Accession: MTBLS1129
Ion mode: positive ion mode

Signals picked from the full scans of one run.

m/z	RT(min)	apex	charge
732.553	8.67	3.7e4	-
759.571	8.67	2.8e4	-
338.342	8.76	1.2e5	1
304.304	9.00	3.6e4	-
304.304	9.50	3.9e4	-
284.298	9.50	2.4e4	-
209.203	9.50	2.0e4	-
124.088	10.52	3.9e5	-
118.123	10.52	2.6e4	-
125.084	10.53	2.5e4	-
102.128	10.56	5.0e4	1
144.984	10.58	2.1e6	1
103.956	10.58	1.3e6	1
493.312	10.58	7.7e4	1
537.340	10.58	6.5e4	1
449.287	10.58	6.1e4	1
581.366	10.58	5.9e4	1
147.103	10.58	4.6e4	-
405.261	10.58	4.5e4	1
625.392	10.58	3.8e4	-
106.059	10.58	3.4e4	-
413.266	10.58	2.7e4	1
165.113	10.59	2.8e4	-
725.554	10.59	1.5e6	1
850.552	10.59	9.6e5	1
876.569	10.59	3.3e5	1
798.541	10.59	2.8e5	1
848.536	10.59	2.2e5	1
824.551	10.59	1.0e5	1
247.167	10.59	7.7e4	-
874.553	10.59	6.7e4	-
822.528	10.59	5.8e4	1
349.184	10.59	4.6e4	-
783.072	10.59	4.4e4	-
261.130	10.59	3.1e4	-
305.155	10.59	3.0e4	1
666.482	10.59	3.0e4	-
782.565	10.60	3.0e6	1
808.582	10.60	1.4e6	1
780.551	10.60	1.1e6	1
810.596	10.60	4.9e5	1
806.564	10.60	4.3e5	1
754.537	10.60	1.6e5	1
782.850	10.60	1.3e5	-
832.578	10.60	1.3e5	1
834.591	10.60	1.1e5	1
768.575	10.60	9.1e4	-
766.573	10.60	7.2e4	-
723.494	10.60	5.4e4	-
764.547	10.60	4.5e4	1
912.520	10.60	2.7e4	-
816.584	10.60	2.3e4	1
214.918	10.60	2.2e5	-
255.945	10.60	8.3e4	-
844.535	10.60	6.0e4	1
779.557	10.60	5.7e4	2
778.551	10.60	5.3e4	2
751.050	10.60	5.3e4	1
703.844	10.60	4.4e4	-
239.966	10.60	4.0e4	-
706.537	10.60	3.8e4	-
344.873	10.60	3.7e4	-
791.555	10.60	3.4e4	2
761.081	10.60	3.3e4	-
804.555	10.60	3.1e4	1
793.066	10.60	3.1e4	1
474.831	10.60	2.6e4	-
842.520	10.60	2.3e4	-
198.940	10.60	2.1e4	-
728.520	10.60	2.0e4	1
760.586	10.61	6.4e6	1
758.567	10.61	2.7e6	1
786.600	10.61	2.1e6	1
703.573	10.61	1.7e6	1
784.580	10.61	1.1e6	1
399.769	10.61	4.2e5	2
371.266	10.61	3.5e5	2
732.555	10.61	3.4e5	1
478.330	10.61	2.9e5	1
760.863	10.61	2.4e5	1
398.762	10.61	1.9e5	2
746.588	10.61	1.6e5	1
412.776	10.61	1.5e5	1
504.344	10.61	1.3e5	1
744.586	10.61	1.2e5	1
733.552	10.61	1.2e5	-
742.560	10.61	8.3e4	1
724.520	10.61	8.1e4	-
758.849	10.61	7.9e4	-
411.770	10.61	7.4e4	2
813.679	10.61	6.4e4	-
770.607	10.61	6.3e4	1
184.073	10.61	5.5e4	-
774.607	10.61	4.7e4	1
464.747	10.61	4.6e4	2
786.881	10.61	4.5e4	-
391.778	10.61	4.3e4	2
321.210	10.61	4.3e4	1
319.195	10.61	4.1e4	1
362.239	10.61	3.6e4	-
